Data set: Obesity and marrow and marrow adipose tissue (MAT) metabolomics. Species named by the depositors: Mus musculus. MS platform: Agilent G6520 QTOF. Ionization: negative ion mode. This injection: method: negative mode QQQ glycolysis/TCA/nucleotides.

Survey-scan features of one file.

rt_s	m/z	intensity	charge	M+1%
1049	309.104	3.1e3	1	22
1052	782.137	2.9e3	1	38
1055	207.016	2.0e4	1	8
1055	207.066	6.4e3	-	-
1055	325.022	4.5e3	1	24
1055	364.892	4.4e3	1	29
1055	292.894	3.9e3	-	-
1055	310.990	2.7e3	-	-
1055	345.091	2.4e3	-	-
1055	696.114	2.3e3	1	33
1056	232.926	2.9e4	-	-
1056	208.936	2.5e4	-	-
1056	103.005	4.5e3	-	-
1057	286.914	2.0e4	1	16
1058	233.926	4.8e3	-	-
1058	310.905	3.6e3	-	-
1058	174.956	2.7e3	-	-
1060	229.014	8.2e4	1	6
1060	138.982	6.0e3	-	-
1061	96.970	1.5e4	-	-
1061	384.970	1.1e4	1	17
1061	306.992	8.2e3	1	15
1061	270.969	7.7e3	1	13
1061	459.034	7.3e3	1	16
1061	462.947	3.9e3	1	22
1061	444.939	2.6e3	-	-
1064	401.028	1.4e4	-	-
1064	78.960	2.3e3	-	-
1065	171.008	1.1e5	1	4
1065	404.942	6.2e3	1	23
1065	464.912	2.8e3	-	-
1066	326.964	3.3e4	1	15
1066	343.022	2.1e4	-	-
1066	212.964	1.1e4	1	9
1066	386.933	6.2e3	1	26
1066	249.981	3.9e3	-	-
1067	431.039	1.4e4	1	13
1067	489.044	3.7e3	-	-
1067	437.060	2.6e3	-	-
1068	414.980	7.0e3	1	16
1068	300.979	3.7e3	1	16
1068	316.982	2.6e3	-	-
1068	422.969	2.3e3	1	20
1069	259.025	1.1e5	1	7
1069	265.045	1.9e4	-	-
1069	337.002	1.1e4	1	14
1069	519.055	8.3e3	1	18
1069	461.049	5.8e3	1	14
1069	268.976	3.1e3	-	-
1069	525.075	2.9e3	-	-
1069	455.100	2.8e3	-	-
1069	344.990	2.6e3	-	-
1070	291.083	3.4e3	-	-
1070	168.991	2.3e3	-	-
1071	356.992	2.2e4	1	11
1071	367.012	1.1e4	1	15
1071	549.066	1.0e4	1	18
1071	363.010	4.2e3	-	-
1071	249.977	2.8e3	-	-
1072	289.035	1.2e5	1	8
1072	387.003	2.4e4	1	12
1072	252.917	1.5e4	-	-
1072	174.943	7.5e3	-	-
1072	579.075	5.8e3	1	24
1072	346.994	2.9e3	-	-
1072	330.988	2.5e3	-	-
1072	199.002	2.3e3	-	-
1073	348.907	5.1e3	1	18
1073	254.914	2.3e3	-	-
1073	374.999	2.3e3	-	-
1074	444.987	3.9e3	-	-
1075	198.997	2.4e3	-	-
1075	365.933	2.3e3	-	-
1076	288.951	3.2e4	1	14
1076	366.928	1.0e4	1	21
1076	287.954	8.1e3	-	-
1076	198.956	4.4e3	1	11
1077	270.941	5.3e3	1	14
1083	330.924	2.4e3	-	-
1088	345.091	3.2e3	-	-
1092	366.895	3.0e3	-	-
1098	558.068	7.9e3	-	-
1099	346.058	2.6e5	1	13
1099	361.077	3.9e4	-	-
1099	693.122	1.5e4	1	28
1099	424.036	1.3e4	1	20
1099	165.021	6.7e3	1	13
1099	404.017	6.4e3	1	19
1099	121.031	6.2e3	1	11
1099	502.013	5.3e3	1	26
1099	708.141	5.1e3	1	12
1099	368.040	3.4e3	1	19
1100	360.076	5.4e3	-	-
1100	561.980	2.4e3	1	26
1101	694.123	3.5e3	1	29
1112	255.829	3.6e3	-	-
1126	503.279	4.5e3	-	-
1128	289.912	2.4e3	-	-
1131	339.036	2.8e3	-	-
1132	470.259	2.8e3	1	38
